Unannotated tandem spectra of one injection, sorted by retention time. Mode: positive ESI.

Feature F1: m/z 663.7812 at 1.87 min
332.9616  4 | 495.1844  7 | 496.1338  5 | 497.9493  4 | 516.8916  4 | 551.2821  54 | 552.2518  21 | 599.0847  4 | 604.1785  4 | 607.3105  100 | 608.2560  34 | 608.5012  4 | 609.1633  6 | 609.3664  4 | 617.2183  4 | 617.6963  5 | 622.2960  4 | 626.7775  4 | 627.2548  4 | 636.8782  4 | 638.5843  4 | 641.7430  4 | 642.4884  5 | 644.1876  5 | 644.8929  4 | 645.6873  6 | 645.9503  6 | 646.8784  5

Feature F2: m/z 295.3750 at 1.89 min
138.8968  23 | 182.9905  15 | 209.9844  25 | 212.1815  15 | 216.9606  24 | 223.1487  57 | 225.1469  20 | 232.0216  14 | 234.0293  14 | 237.0530  22 | 239.2036  100 | 247.8114  19 | 248.7990  21 | 251.8967  18 | 253.2097  19 | 253.9728  42 | 258.1534  26 | 259.1248  22 | 267.1511  30 | 267.8652  17 | 269.8978  23 | 271.7836  40 | 273.2527  25 | 276.0647  70 | 277.1314  89 | 279.2378  31 | 284.1156  13 | 291.2718  36

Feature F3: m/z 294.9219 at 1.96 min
109.0886  23 | 147.0832  16 | 193.1632  11 | 197.0218  20 | 211.1503  20 | 215.1434  32 | 220.9875  15 | 223.1084  23 | 230.0582  12 | 232.0221  15 | 233.1178  88 | 233.9518  11 | 239.1323  27 | 245.8863  19 | 248.0799  15 | 249.0491  32 | 250.0942  19 | 251.9273  15 | 253.1822  20 | 257.0358  44 | 265.0262  13 | 265.8576  10 | 274.0135  10 | 275.0012  100 | 275.1342  18 | 276.0203  61 | 277.1696  38 | 278.1032  22

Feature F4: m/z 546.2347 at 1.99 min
236.9673  27 | 336.0844  21 | 372.3341  22 | 385.0530  24 | 440.4279  21 | 472.1653  100 | 488.9416  24 | 492.0850  21 | 499.7747  32 | 500.2253  30 | 500.9166  26 | 501.2250  38 | 510.1845  34 | 515.0761  22 | 518.1986  52 | 519.2174  89 | 524.3091  27 | 524.8415  45 | 526.2788  21 | 527.0446  39 | 527.9225  43 | 528.1721  22 | 528.9467  27 | 529.4044  22 | 529.7261  25 | 530.1536  21 | 536.5542  28 | 540.3425  27

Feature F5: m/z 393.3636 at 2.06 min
113.9120  24 | 198.9913  41 | 241.1496  24 | 243.0220  28 | 245.1605  21 | 251.1504  24 | 253.0843  34 | 267.2245  38 | 268.1394  100 | 269.1810  71 | 279.8421  32 | 284.2648  24 | 306.0533  22 | 311.2021  22 | 332.0292  30 | 335.0579  30 | 337.3917  23 | 346.0113  54 | 348.0997  25 | 348.7008  30 | 356.9924  21 | 369.3033  22 | 371.0167  43 | 374.0794  34 | 375.0788  91 | 376.0099  66 | 377.2166  27 | 381.9299  23

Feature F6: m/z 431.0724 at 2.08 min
240.0747  15 | 308.7097  17 | 310.0927  100 | 311.1022  21 | 313.3188  24 | 317.0242  14 | 330.9912  21 | 334.0948  25 | 338.1737  25 | 349.1170  28 | 373.1042  18 | 384.0774  31 | 384.8683  16 | 385.1606  28 | 385.8647  24 | 388.0403  15 | 389.0436  15 | 395.0219  19 | 402.0684  23 | 402.4011  42 | 403.7472  32 | 405.8001  16 | 407.9522  13 | 408.9435  46 | 411.1227  21 | 412.1190  33 | 413.1354  16 | 413.7717  14

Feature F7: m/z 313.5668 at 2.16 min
169.1356  11 | 172.1172  20 | 175.0649  12 | 187.2004  16 | 195.0219  18 | 204.9694  13 | 211.1502  25 | 217.0169  19 | 221.2358  10 | 227.1258  56 | 228.1132  45 | 231.0902  11 | 249.0531  14 | 253.1235  45 | 253.9812  23 | 256.9924  22 | 257.2035  31 | 267.2037  85 | 268.0549  25 | 269.0190  10 | 277.1317  14 | 278.2224  28 | 279.0826  31 | 282.1003  19 | 293.8068  21 | 295.1477  100 | 295.7873  14 | 296.1852  27

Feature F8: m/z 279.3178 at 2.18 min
109.0840  22 | 125.1156  30 | 131.0215  19 | 137.0834  22 | 160.0721  33 | 165.1294  17 | 177.2107  48 | 187.9824  41 | 189.9904  25 | 199.8974  23 | 201.1003  94 | 206.0470  32 | 219.0235  100 | 219.9751  75 | 221.0235  49 | 231.1160  25 | 233.9888  22 | 234.2091  47 | 235.0467  81 | 235.9316  25 | 245.1493  25 | 252.8084  30 | 254.9894  19 | 259.7632  25 | 259.9975  20 | 261.1674  79 | 262.0971  24 | 268.8658  21

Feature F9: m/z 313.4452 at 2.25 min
159.1175  36 | 171.0701  12 | 191.0494  27 | 197.1041  12 | 204.9956  11 | 209.0294  18 | 211.0976  14 | 219.0790  14 | 221.1798  12 | 225.1923  44 | 227.1824  32 | 228.1549  11 | 229.1229  20 | 235.0506  11 | 239.1657  11 | 243.0794  23 | 253.2240  34 | 253.9940  15 | 256.9890  23 | 259.9623  30 | 267.1621  100 | 268.1315  30 | 273.0863  12 | 278.2090  12 | 294.0138  19 | 295.0566  48 | 295.2750  25 | 296.1805  28

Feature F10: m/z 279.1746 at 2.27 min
105.1154  12 | 123.1489  33 | 135.1396  10 | 149.0300  19 | 163.9901  10 | 165.1808  17 | 176.9304  15 | 179.1155  11 | 184.0844  15 | 201.0613  18 | 217.9600  31 | 219.0095  57 | 219.9425  39 | 220.8651  10 | 225.9303  21 | 232.9511  16 | 236.1299  19 | 237.9906  17 | 243.0297  16 | 249.0221  10 | 252.7867  14 | 258.0536  16 | 260.0706  100 | 260.8351  11 | 262.0073  20 | 263.0643  28 | 275.7718  9 | 276.8411  12

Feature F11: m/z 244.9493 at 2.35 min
120.0278  98 | 127.0531  12 | 153.9249  24 | 170.1289  25 | 172.0533  32 | 172.9991  14 | 175.0836  10 | 186.1792  20 | 187.1053  20 | 197.1153  26 | 198.0312  16 | 198.9904  14 | 199.9281  11 | 200.1642  17 | 201.0719  35 | 203.9473  25 | 213.0221  11 | 215.0480  100 | 216.0836  15 | 217.0922  80 | 219.8976  13 | 221.9708  15 | 225.0845  36 | 226.0122  65 | 227.0804  78 | 227.7407  16 | 236.0205  9

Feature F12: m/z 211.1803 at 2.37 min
110.0202  7 | 132.1469  17 | 139.0218  13 | 153.0533  38 | 166.2057  15 | 167.1155  25 | 167.8967  27 | 170.1462  20 | 183.0945  100 | 191.0419  84 | 191.7950  44 | 191.9920  34 | 194.0592  54

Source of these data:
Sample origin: Fungi
Acquired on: amaZon X
Preparation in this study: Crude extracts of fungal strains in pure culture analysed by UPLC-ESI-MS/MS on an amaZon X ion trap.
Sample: setting: root endosphere isolate; material: crude extract of pure fungal culture; method: UPLC-ESI-MS/MS, amaZon X
Project: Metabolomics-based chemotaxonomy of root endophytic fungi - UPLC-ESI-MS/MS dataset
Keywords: Endophytes, Fungi
MassIVE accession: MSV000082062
